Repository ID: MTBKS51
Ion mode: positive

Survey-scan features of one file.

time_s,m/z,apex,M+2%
42,146.162,2.3e2,-
43,223.983,3.8e2,-
43,112.005,2.5e2,-
43,110.000,7.7e2,-
43,200.967,2.7e2,-
43,111.009,2.7e2,-
43,198.935,2.5e2,-
43,182.959,2.3e2,-
43,128.018,1.9e2,-
43,125.984,1.8e2,-
43,225.983,1.6e2,-
44,114.987,1.5e2,-
44,114.099,3.3e2,-
45,131.126,3.2e2,-
45,116.067,2.9e2,-
46,320.853,6.1e2,-
46,628.783,2.8e2,-
46,209.005,2.6e2,-
47,1138.357,2.9e2,-
47,1058.369,2.6e2,-
47,716.576,8.7e2,-
47,718.575,6.4e2,-
47,800.532,6.1e2,-
47,634.621,5.9e2,-
47,548.665,5.7e2,-
47,802.531,5.2e2,-
47,884.487,4.8e2,-
47,886.487,4.6e2,-
47,806.495,4.0e2,-
47,722.544,3.8e2,-
47,968.447,3.4e2,-
47,382.751,3.3e2,-
47,550.666,3.0e2,-
47,124.921,2.5e2,-
47,796.573,2.2e2,-
47,888.484,2.1e2,-
47,546.704,1.9e2,-
48,290.836,3.3e3,-
48,206.875,1.8e3,-
48,542.704,1.4e3,58
48,458.749,1.1e3,-
48,292.838,1.1e3,-
48,122.920,1.1e3,-
48,208.880,6.6e2,-
48,460.748,5.4e2,-
48,626.659,2.8e2,-
48,880.526,2.5e2,-
48,374.796,2.3e2,-
48,291.844,1.5e2,-
48,784.548,2.0e2,-
49,208.967,1.1e3,-
49,112.894,3.7e2,-
49,418.938,3.5e2,-
49,334.981,3.2e2,-
49,222.980,1.7e3,-
49,213.070,5.5e2,-
50,185.028,1.0e3,-
50,323.928,3.9e2,-
50,139.912,3.5e2,-
50,222.027,1.6e2,-
50,147.071,4.8e2,-
50,174.891,1.4e2,-
51,104.099,6.3e2,-
51,130.043,6.3e2,-
52,148.056,4.4e2,-
52,214.054,1.4e2,-
52,219.020,2.6e2,-
52,159.074,1.5e2,-
53,455.096,2.3e2,-
54,353.071,1.7e2,-
55,516.982,2.9e2,-
55,263.006,6.6e2,-
55,117.071,1.5e2,-
56,382.064,8.7e2,-
56,723.157,7.3e2,18
56,383.066,6.2e2,-
56,244.084,5.5e2,-
56,490.158,4.5e2,-
56,543.107,4.2e2,15
56,325.101,4.2e2,-
56,783.173,4.2e2,-
56,1065.252,4.0e2,-
56,127.036,2.5e2,-
56,261.029,2.3e2,-
56,279.038,2.3e2,-
56,441.083,2.2e2,-
56,343.110,1.8e2,-
56,739.126,1.7e2,-
56,476.143,1.5e2,-
56,664.084,3.7e2,14
56,175.114,2.1e2,-
56,145.048,1.8e2,-
56,482.082,1.7e2,-
58,130.082,1.8e2,-
59,435.933,2.5e2,-
59,277.020,1.5e2,-
60,318.029,3.8e2,17
60,435.936,2.5e2,-
78,118.084,2.0e2,-
79,130.083,2.5e2,-
85,150.055,1.5e2,-
87,179.044,3.0e2,-
88,308.068,1.9e3,-
88,309.084,5.1e2,-
88,974.157,2.3e2,33
88,310.080,2.9e2,-
93,333.992,1.8e2,-
96,639.089,2.4e2,22
97,280.076,4.6e2,-
97,318.030,3.6e2,-
97,118.028,8.1e2,8
97,360.029,1.6e2,14
100,332.985,2.3e2,-
110,332.121,3.8e2,3
113,307.068,3.9e2,-
113,613.131,1.6e2,-
113,182.077,1.5e2,-
118,132.097,2.7e2,-
120,121.062,2.4e2,-
123,132.099,2.7e2,-
130,180.085,1.7e2,-
131,124.037,1.8e2,-
138,538.101,1.2e3,14
143,209.039,2.4e2,-
145,210.068,6.9e2,-
145,164.067,2.4e2,-
145,192.062,1.5e2,-
153,240.042,4.3e2,-
154,166.081,5.1e2,-
164,125.021,1.8e2,-
174,192.136,2.0e2,-
185,158.959,1.8e2,-
192,191.029,1.9e2,-
193,188.065,3.5e2,-
193,205.092,1.8e2,-
199,502.964,2.5e2,30
199,422.008,1.6e2,-
200,207.050,1.1e3,-
200,369.096,8.9e2,-
200,817.127,3.2e2,-
200,414.141,2.0e3,-
200,252.097,1.5e3,-
200,862.178,8.0e2,-
200,202.119,5.9e2,-
200,415.149,4.7e2,-
200,130.061,3.8e2,-
200,416.146,3.2e2,-
200,253.105,2.9e2,-
200,381.128,2.9e2,-
200,907.223,2.6e2,-
200,498.147,2.4e2,-
200,208.058,2.1e2,-
200,548.010,2.1e2,-
200,184.111,1.6e2,-
205,207.057,3.0e2,-
216,277.158,2.0e2,-
223,773.173,3.5e2,-
223,440.128,1.4e2,-
224,741.185,2.2e3,11
224,595.137,5.5e2,10
224,433.094,3.6e2,-
228,795.185,1.5e2,50
228,398.170,1.4e2,-
229,441.032,2.5e2,-
229,795.195,2.2e2,-
229,790.237,1.8e2,-
229,411.070,1.8e2,-
229,440.023,3.2e2,-
229,208.066,3.0e2,-
229,635.126,2.7e2,-
229,664.074,2.6e2,-
229,404.139,2.2e2,-
229,665.080,2.2e2,-
229,827.126,1.9e2,-
229,224.062,1.7e2,-
229,387.111,1.6e2,-
229,226.075,1.6e2,-
229,607.112,1.5e2,-
230,386.103,2.5e2,-
231,399.105,6.6e2,-
231,237.062,5.3e2,-
232,160.073,3.1e2,-
232,532.975,1.6e2,-
232,757.183,2.3e2,-
234,193.121,3.6e2,-
236,524.118,2.4e2,-
237,741.185,2.2e2,-
237,440.023,1.9e2,-
237,425.067,1.5e2,-
238,757.181,2.6e3,11
238,207.058,6.0e2,-
238,225.070,3.5e2,-
240,207.132,3.1e2,-
249,1343.279,7.2e2,29
250,172.093,1.6e2,-
255,595.137,1.2e3,7
255,433.095,1.6e2,-
260,235.159,1.4e3,-
260,236.175,5.9e2,-
260,235.549,1.6e2,-
267,160.073,3.4e2,-
267,399.106,3.3e2,-
267,237.063,3.1e2,-
273,207.134,1.9e2,-
276,579.141,2.2e3,8
276,433.094,1.2e3,6
287,441.117,2.8e2,-
287,436.162,2.4e2,-
292,527.152,1.7e2,-
292,512.184,1.6e2,-
292,1075.105,9.9e2,31
292,208.067,6.2e2,-
292,1415.169,5.0e2,38
292,1045.145,4.7e2,22
292,341.072,4.3e2,-
292,698.158,4.1e2,-
292,323.065,3.3e2,-
292,358.100,3.1e2,-
292,175.035,2.9e2,-
292,703.109,2.4e2,-
292,392.028,1.6e2,-
292,1385.211,1.6e2,32
293,207.045,1.6e3,-
293,647.092,1.5e3,10
293,340.065,7.7e2,-
293,735.048,6.8e2,29
293,207.410,3.8e2,-
293,1074.100,3.6e2,-
293,225.070,3.1e2,-
293,207.476,2.8e2,-
293,325.046,2.6e2,-
293,517.112,1.6e2,-
293,681.130,1.5e2,-
293,633.074,1.5e2,-
293,679.114,1.8e2,-
293,436.015,1.4e2,-
297,207.050,1.4e3,-
297,735.049,6.7e2,27
297,358.098,6.5e2,-
297,705.090,3.6e2,-
297,734.043,3.5e2,-
297,698.156,1.8e2,-
297,365.032,1.5e2,-
297,363.054,1.5e2,-
298,435.006,3.3e2,-
298,394.991,2.8e2,29
298,436.010,2.1e2,-
298,379.029,1.7e2,-
312,222.092,1.6e2,-
325,575.149,1.0e3,-
343,369.104,3.3e2,-
353,398.150,8.4e2,16
353,875.239,2.8e2,37
354,236.104,1.2e3,-
354,451.059,4.4e2,20
354,532.019,2.9e2,55
354,138.125,2.4e2,-
354,237.111,2.1e2,-
354,218.099,1.8e2,-
354,238.106,1.5e2,-
354,252.104,1.4e2,-
354,202.122,1.6e2,-
356,422.109,1.5e2,-
467,158.959,2.9e2,-
536,387.163,1.5e3,-
536,790.342,2.3e2,15
536,105.068,1.9e2,-
536,404.192,3.3e2,-
537,418.206,3.1e2,-
541,404.190,1.5e2,-
837,297.074,3.7e2,-
837,446.105,3.0e2,-
837,447.103,2.1e2,-
839,445.103,6.4e2,-
839,494.153,2.7e2,-
839,372.091,1.9e2,-
839,485.095,1.7e2,-
840,463.113,3.5e2,-
841,371.089,4.9e2,-
841,223.059,2.3e2,-
853,570.435,1.5e2,-
888,468.437,1.4e2,-
891,270.273,1.4e2,-
892,454.399,1.6e2,-
898,282.271,2.7e2,-
898,482.445,1.7e2,-
902,480.437,2.1e2,-
904,468.430,1.8e2,-
905,452.397,1.4e2,-
906,621.243,2.3e3,11
906,620.236,8.0e2,-
907,532.465,1.5e2,-
908,494.451,2.3e2,-
908,492.437,1.7e2,-
909,143.960,1.7e2,-
909,141.982,1.5e2,-
911,466.419,1.6e2,-
911,532.461,1.4e2,-
913,614.478,1.4e2,-
914,492.435,1.7e2,-
915,111.014,9.5e2,-
916,140.994,1.4e2,-
917,371.084,2.1e3,-
917,568.169,8.2e2,42
917,519.118,6.3e2,-
917,139.987,3.0e2,-
917,111.520,2.0e2,-
918,554.153,1.3e3,41
918,372.089,9.8e2,-
918,373.089,6.6e2,-
918,537.129,4.1e2,41
918,482.446,2.2e2,-
918,355.060,2.0e2,28
918,561.110,1.6e2,-
918,593.251,5.5e2,-
918,559.112,4.4e2,-
918,575.084,2.0e2,43
919,521.119,2.6e2,-
919,562.508,1.7e2,-
919,484.369,1.4e2,-
919,506.450,2.2e2,-
919,223.060,2.0e2,15
919,557.154,2.0e2,-
919,468.428,1.5e2,-
920,560.112,2.4e2,-
920,468.436,1.6e2,-
920,518.449,1.6e2,-
921,112.014,5.6e2,-
921,100.507,3.2e2,-
921,546.480,1.7e2,-
921,223.985,1.4e2,-
922,496.464,2.4e2,-
923,592.552,1.6e2,-
923,184.983,2.9e2,-
924,182.961,1.5e2,-
925,141.982,1.6e2,-
926,576.523,1.4e2,-
927,532.465,1.9e2,-
927,484.365,1.5e2,-
928,522.481,3.0e2,-
929,508.466,2.7e2,-
929,528.405,1.7e2,-
929,570.447,1.7e2,-
929,512.494,1.6e2,-
930,564.523,1.9e2,-
930,454.386,1.8e2,-
930,484.370,1.7e2,-
930,580.551,1.6e2,-
931,466.412,1.5e2,-
932,480.432,1.8e2,-
933,468.420,2.0e2,-
934,537.501,1.4e2,-
937,534.480,2.6e2,-
938,572.461,2.1e2,-
938,338.331,1.5e2,-
938,468.430,1.5e2,-
939,512.498,1.8e2,-
940,338.332,1.4e2,-
941,546.479,2.0e2,-
941,498.480,1.5e2,-
941,586.505,1.5e2,-
943,606.564,1.7e2,-
943,526.511,1.7e2,-
944,440.354,1.9e2,-
944,551.513,1.7e2,-
944,563.512,1.5e2,-
944,558.479,1.4e2,-
945,510.480,2.7e2,-
945,520.466,2.3e2,-
945,602.538,1.4e2,-
945,536.495,2.9e2,-
945,549.497,1.6e2,-
946,574.508,2.1e2,-
946,562.509,2.8e2,-
946,532.453,2.1e2,-
947,524.495,2.9e2,-
947,570.451,2.2e2,-
947,454.385,1.9e2,-
947,551.506,1.5e2,-
947,577.524,1.5e2,-
947,554.540,1.9e2,-
948,538.510,2.8e2,-
948,548.492,2.6e2,-
948,614.492,2.3e2,-
948,560.495,2.2e2,-
948,590.539,2.2e2,-
948,523.476,1.6e2,-
948,535.478,1.6e2,-
948,408.914,1.4e2,-
948,537.495,1.6e2,-
949,550.510,3.3e2,-
949,395.210,1.9e2,-
950,540.524,2.2e2,-
950,576.522,2.6e2,-
950,498.483,1.6e2,-
951,531.395,2.7e2,-
951,563.508,1.7e2,-
951,509.463,1.4e2,-
951,572.457,2.3e2,-
951,553.525,1.5e2,-
